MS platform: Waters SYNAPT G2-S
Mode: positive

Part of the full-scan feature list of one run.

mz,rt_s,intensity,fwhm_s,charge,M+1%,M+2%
814.609,760,2.8e3,59,-,-,-
276.192,760,2.6e3,26,-,-,-
811.615,765,4.4e3,42,2,67,-
811.921,765,4.4e3,51,-,-,-
844.446,765,3.4e3,51,-,-,-
658.018,765,3.2e3,38,3,115,-
812.049,765,2.7e3,54,-,-,-
811.736,769,8.2e3,25,1,38,-
809.928,769,4.3e3,56,-,-,-
813.051,769,3.1e3,64,-,-,-
811.676,773,8.2e3,35,-,-,-
811.861,773,6.3e3,35,2,51,-
810.050,773,5.6e3,21,-,-,-
811.486,773,4.8e3,51,1,67,-
830.579,773,3.9e3,46,-,-,-
813.869,773,3.6e3,82,2,57,-
830.152,773,3.2e3,46,-,-,-
812.985,773,3.2e3,26,-,-,-
844.302,773,3.1e3,38,-,-,-
812.353,773,3.0e3,46,2,88,-
811.363,773,2.8e3,93,-,-,-
675.170,773,2.6e3,17,-,-,-
811.550,778,7.7e3,30,1,31,-
811.802,778,6.4e3,38,1,52,23
809.986,778,5.7e3,33,-,-,-
811.423,778,4.1e3,38,-,-,-
811.608,778,3.7e3,77,-,-,-
812.607,778,3.6e3,22,-,-,-
811.999,778,3.0e3,25,-,-,-
812.298,778,2.6e3,26,2,131,-
814.050,781,5.2e3,149,-,-,-
809.800,781,4.0e3,51,2,64,-
809.869,781,4.0e3,21,-,-,-
809.735,781,2.5e3,33,-,-,-
810.179,786,4.0e3,38,-,-,-
829.421,786,3.9e3,30,-,-,-
812.545,786,3.8e3,25,-,-,-
416.218,786,3.6e3,59,-,-,-
831.429,786,3.5e3,37,-,-,-
845.866,786,2.5e3,59,-,-,-
833.419,786,2.5e3,68,-,-,-
746.548,790,5.1e3,47,-,-,-
848.440,790,3.1e3,68,-,-,-
812.674,790,2.8e3,51,-,-,-
184.073,795,7.2e4,21,-,-,-
206.152,795,1.2e4,84,2,29,-
746.378,795,6.3e3,47,-,-,-
814.234,795,4.7e3,38,-,-,-
848.374,795,3.7e3,35,-,-,-
385.715,795,3.5e3,21,-,-,-
848.244,795,3.4e3,21,3,82,-
689.350,795,2.7e3,21,-,-,-
814.416,799,6.1e3,47,-,-,-
832.416,799,4.6e3,47,-,-,-
835.231,799,4.2e3,47,1,51,-
689.123,799,4.1e3,51,-,-,-
310.187,802,1.0e4,38,-,-,-
251.113,802,1.0e4,35,-,-,-
561.282,802,3.7e3,35,-,-,-
688.891,802,3.1e3,43,-,-,-
812.419,802,3.1e3,33,2,70,-
722.506,802,2.8e3,30,-,-,-
746.300,807,6.1e3,56,3,71,-
746.213,807,5.2e3,46,-,-,-
813.956,807,5.2e3,47,-,-,-
688.966,807,4.7e3,68,-,-,-
689.275,807,3.7e3,21,-,-,-
841.440,807,3.0e3,33,-,-,-
793.399,811,5.5e3,22,-,-,-
761.219,811,4.8e3,81,-,-,-
754.062,811,4.5e3,107,-,-,-
754.310,811,2.9e3,34,-,-,-
328.694,816,1.1e4,22,2,36,-
814.226,816,4.9e3,51,-,-,-
444.729,816,3.7e3,35,-,-,-
836.239,816,2.8e3,39,-,-,-
480.775,820,6.5e3,17,-,-,-
746.463,820,5.4e3,43,-,-,-
689.044,820,4.3e3,60,-,-,-
814.503,820,4.2e3,65,-,-,-
814.596,820,4.1e3,38,-,-,-
842.938,825,4.1e3,60,-,-,-
828.786,825,3.2e3,47,-,-,-
704.197,829,5.3e4,21,-,-,-
666.242,829,2.2e4,21,-,-,-
814.141,829,6.7e3,81,-,-,-
834.456,829,5.9e3,30,-,-,-
848.035,829,3.5e3,51,-,-,-
838.093,829,3.5e3,39,-,-,-
705.183,832,1.3e5,21,1,26,15
689.208,832,5.9e4,21,1,25,-
814.241,832,5.1e3,93,-,-,-
831.418,832,4.9e3,51,-,-,-
832.401,832,4.2e3,26,-,-,-
813.878,832,3.3e3,30,-,-,-
847.561,832,3.2e3,55,-,-,-
796.436,832,3.1e3,44,-,-,-
615.347,837,8.5e3,68,-,-,-
839.406,837,8.1e3,42,1,58,-
837.149,837,4.7e3,51,2,67,-
841.749,837,4.6e3,47,2,82,-
848.939,837,4.2e3,51,-,-,-
846.067,837,4.1e3,25,-,-,-
834.410,837,4.0e3,51,-,-,-
828.415,837,3.9e3,112,-,-,-
848.651,837,3.2e3,35,-,-,-
834.730,837,3.2e3,30,-,-,-
803.197,837,2.7e3,35,-,-,-
839.451,841,1.4e4,14,-,-,-
839.351,841,1.2e4,22,-,-,-
799.431,841,7.8e3,30,1,54,-
839.502,841,7.6e3,17,1,46,-
808.591,841,6.8e3,34,-,-,-
839.608,841,6.1e3,42,-,-,-
840.558,841,6.0e3,39,-,-,-
841.208,841,5.9e3,39,-,-,-
839.203,841,5.2e3,42,1,58,-
839.303,841,4.9e3,47,-,-,-
763.278,841,4.7e3,26,-,-,-
839.250,841,4.7e3,39,-,-,-
809.682,841,4.1e3,30,-,-,-
763.460,841,3.7e3,25,-,-,-
843.941,841,3.6e3,30,-,-,-
841.844,841,3.6e3,65,-,-,-
801.087,841,3.4e3,37,-,-,-
808.747,846,1.5e4,26,1,29,-
808.693,846,1.5e4,21,-,-,-
808.894,846,1.1e4,21,1,44,-
835.413,846,1.1e4,21,1,70,53
835.145,846,9.5e3,34,-,-,-
808.804,846,9.3e3,21,-,-,-
836.252,846,8.8e3,25,1,85,-
835.252,846,8.5e3,22,-,-,-
835.094,846,8.2e3,30,-,-,-
808.842,846,8.1e3,30,-,-,-
809.045,846,8.0e3,26,-,-,-
770.326,846,7.7e3,25,-,-,-
835.939,846,7.5e3,30,-,-,-
836.352,846,7.2e3,30,-,-,-
835.195,846,7.1e3,26,-,-,-
808.791,846,7.0e3,47,-,-,-
837.358,846,6.9e3,34,-,-,-
836.513,846,6.5e3,26,-,-,-
836.202,846,6.4e3,30,-,-,-
810.692,846,5.9e3,17,-,-,-
836.622,846,5.9e3,26,1,84,-
838.151,846,5.3e3,42,-,-,-
835.463,846,5.1e3,17,-,-,-
836.831,846,4.3e3,51,-,-,-
840.787,846,3.9e3,39,-,-,-
839.770,846,3.9e3,60,-,-,-
841.455,846,3.8e3,39,-,-,-
835.044,846,3.6e3,44,-,-,-
838.731,846,3.4e3,65,-,-,-
810.946,846,3.3e3,34,-,-,-
814.042,846,3.2e3,51,-,-,-
807.390,846,3.1e3,21,-,-,-
837.087,846,2.8e3,21,-,-,-
835.362,850,1.0e4,12,-,-,-
808.999,850,7.5e3,25,-,-,-
833.412,850,6.7e3,26,-,-,-
838.461,850,5.8e3,26,-,-,-
836.304,850,5.5e3,30,1,67,-
808.650,850,5.5e3,42,-,-,-
840.938,850,5.4e3,72,-,-,-
838.937,850,5.3e3,63,-,-,-
839.937,850,4.6e3,21,-,-,-
834.680,850,4.5e3,42,-,-,-
835.988,850,4.4e3,60,1,79,97
845.943,850,4.0e3,60,-,-,-
833.726,850,3.9e3,26,-,-,-
841.658,850,3.6e3,63,-,-,-
810.397,850,3.5e3,25,-,-,-
791.854,850,3.5e3,47,-,-,-
810.539,850,3.0e3,35,2,109,-
809.949,850,2.8e3,21,-,-,-
794.396,855,1.1e4,17,-,-,-
841.566,855,6.5e3,42,-,-,-
794.499,855,6.3e3,39,-,-,-
794.292,855,6.3e3,35,-,-,-
842.354,855,4.3e3,30,1,84,-
843.422,855,4.2e3,39,-,-,-
841.138,855,4.1e3,63,-,-,-
793.704,855,4.0e3,30,2,124,-
846.409,855,3.4e3,39,-,-,-
615.848,858,6.2e3,72,-,-,-
841.409,858,5.5e3,60,-,-,-
793.444,858,5.5e3,21,-,-,-
841.616,858,5.0e3,56,-,-,-
835.266,858,4.9e3,47,-,-,-
840.624,858,3.3e3,63,-,-,-
840.249,858,3.1e3,52,-,-,-
846.152,858,3.0e3,51,-,-,-
503.316,862,5.1e3,60,-,-,-
814.271,862,4.3e3,25,3,100,-
840.725,862,4.3e3,21,3,140,-
799.389,862,3.9e3,52,-,-,-
838.515,862,3.8e3,26,-,-,-
838.673,862,3.6e3,39,-,-,-
796.456,862,2.8e3,26,-,-,-
